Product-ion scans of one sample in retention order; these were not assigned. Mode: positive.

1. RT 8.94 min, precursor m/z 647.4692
132.1068 8
253.0125 10
264.2705 20
301.1534 10
312.1455 8
314.2809 9
333.2425 12
333.2934 9
337.2935 10
345.3173 8
362.3401 10
363.2800 14
368.3889 8
392.3522 10
407.2683 9
458.3681 8
645.8213 8
647.4672 100

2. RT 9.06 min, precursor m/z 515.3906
124.0474 14
131.0352 15
149.0908 12
175.1121 13
186.0792 14
191.1844 13
221.1238 12
233.0417 11
258.2723 14
313.3688 13
345.2729 11
378.3094 11
381.3461 12
391.2779 14
429.3089 12
451.3264 11
481.3753 13
515.3945 100

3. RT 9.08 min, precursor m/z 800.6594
184.0730 100
185.0731 11
186.0765 10
252.2688 13
264.2684 67
265.2727 16
282.2833 13
421.3294 12
427.3013 10
434.1163 11
435.3086 10
591.5790 14
602.5885 66
603.5887 21
620.5947 26
621.5941 27
782.6572 25
783.6606 19

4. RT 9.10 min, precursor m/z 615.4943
124.0939 12
133.0841 12
164.9219 12
215.0912 12
218.1249 12
233.1600 16
267.1222 16
279.1917 13
291.2260 17
293.2054 12
301.2153 20
319.2229 11
319.2478 12
351.2451 12
441.1647 11
451.0772 12
455.1562 21
615.4950 100

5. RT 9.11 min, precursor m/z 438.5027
95.0522 15
99.0785 14
101.0690 15
107.0849 14
109.1002 13
111.0837 13
117.0725 16
117.9625 14
119.0813 15
123.1127 14
140.0643 13
145.0123 18
214.2553 18
221.1563 13
236.2021 13
268.2963 13
315.1601 13
438.5025 100

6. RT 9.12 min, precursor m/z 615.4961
127.0273 15
140.0690 15
159.0100 15
184.0706 15
286.3043 26
305.2353 14
319.2549 36
321.2369 16
335.1792 15
353.1887 18
356.1648 14
363.2476 15
371.2327 14
447.3487 14
542.3853 14
576.5056 16
613.4266 22
615.4983 100

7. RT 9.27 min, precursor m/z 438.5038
85.1023 10
109.0962 20
113.1317 10
118.9817 12
127.0880 10
157.0611 9
183.0226 9
192.1478 9
201.0916 13
207.0432 9
214.2614 12
233.1633 12
239.0889 10
312.3319 10
383.0997 13
391.3255 14
436.3156 10
438.5024 100

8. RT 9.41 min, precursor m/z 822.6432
182.9633 17
184.0734 94
184.1078 19
185.0710 16
217.1105 16
264.2642 28
320.1046 15
402.2255 15
503.1254 16
519.1733 17
530.5306 15
547.4667 14
578.5090 18
628.5759 21
628.6097 15
646.6159 21
808.6662 22
822.6406 100

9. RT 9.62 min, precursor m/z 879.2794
128.1432 13
229.9265 8
268.0020 7
289.9787 7
305.9782 11
310.0836 7
429.2693 6
447.3401 7
462.3511 8
471.1044 100
471.1797 10
472.1088 33
473.1041 70
474.1027 8
474.1885 7
475.0966 7
529.3340 6
570.3555 8

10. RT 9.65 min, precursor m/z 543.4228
93.0723 17
95.0851 17
102.0667 20
116.0531 23
119.0900 24
134.0674 18
185.0853 17
195.1237 20
195.1737 18
205.1994 17
252.1720 20
263.1346 27
279.1484 17
305.1748 22
370.2528 18
427.3176 21
466.2618 18
543.4199 100

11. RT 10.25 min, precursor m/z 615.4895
106.0635 14
115.0789 17
124.0868 15
157.1060 18
201.0889 14
210.1482 21
247.2504 16
287.1977 14
296.1556 14
305.2102 16
319.7139 14
320.8701 20
333.3300 18
340.2794 14
391.3190 24
461.4038 18
595.2950 16
615.4857 100

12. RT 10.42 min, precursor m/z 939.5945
184.0781 11
299.2624 15
305.9846 12
415.1792 19
416.2102 11
417.1800 14
472.2521 22
472.3337 12
473.2413 14
528.3061 14
529.3086 17
583.3750 12
638.2880 18
675.3903 11
693.3485 16
695.3765 17
937.6578 15
939.5944 100

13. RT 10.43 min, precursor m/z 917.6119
415.1734 58
416.1713 35
439.4505 25
451.2378 24
471.2402 57
472.2443 61
473.2398 43
527.3020 100
528.3076 35
563.2120 24
581.2388 24
582.2405 32
619.2877 43
637.3031 58
676.3446 26
694.3911 37
788.4590 26
803.6801 24

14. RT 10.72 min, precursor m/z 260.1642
60.0613 11
102.0447 10
118.0641 10
119.0706 10
129.0541 10
133.0499 21
134.0584 10
146.0592 24
147.0667 29
175.0620 100
176.0702 10
186.0569 18
188.0723 50
189.0761 10
191.1323 11
204.1247 10
242.1136 9
260.1664 80

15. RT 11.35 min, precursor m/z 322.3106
97.0512 11
101.0690 7
107.1078 14
110.0588 14
111.0627 9
124.0872 10
126.0323 9
133.0016 10
135.1213 8
139.1272 9
150.0972 9
153.1137 8
165.0520 10
166.1161 8
176.1183 7
237.1118 8
261.2196 8
322.3096 100

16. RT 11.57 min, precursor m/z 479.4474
95.0503 31
110.0741 31
140.0737 43
193.2015 25
199.9991 26
254.2856 29
256.2610 100
258.2738 38
307.2585 26
343.2185 31
347.3332 29
365.7875 28
417.4032 27
435.3431 26
461.4329 57
464.4370 30
464.5252 38
476.3815 31

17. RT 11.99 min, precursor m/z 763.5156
86.0991 16
101.0691 38
120.9651 12
177.1170 13
184.0745 100
185.0726 17
282.0622 12
301.2810 17
302.0682 12
329.2088 16
355.0742 14
411.3380 12
494.3359 13
526.8513 15
579.4880 14
607.2064 13
760.5778 20
760.8517 20

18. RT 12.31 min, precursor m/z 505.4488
95.0854 44
101.0713 42
102.0909 41
111.0421 40
144.1164 54
154.9682 42
177.1621 46
233.0816 44
256.2671 100
284.2970 69
284.3307 41
292.2994 40
295.9026 49
350.1478 39
365.2829 47
422.3367 39
460.2988 38
490.4728 42

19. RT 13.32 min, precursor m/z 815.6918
83.8689 9
86.1009 9
125.0013 8
184.0738 100
185.0757 8
207.9990 8
216.1479 10
238.2565 9
366.1299 8
403.1788 8
421.2826 10
473.9076 9
484.7569 8
537.1440 8
577.5278 10
632.6690 8
633.5978 9
682.9797 8

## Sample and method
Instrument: maXis
Sample: blank or medium control
Data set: Bicarbonate and Pseudomonas 3D
Keywords: 3D Microbial culture
MassIVE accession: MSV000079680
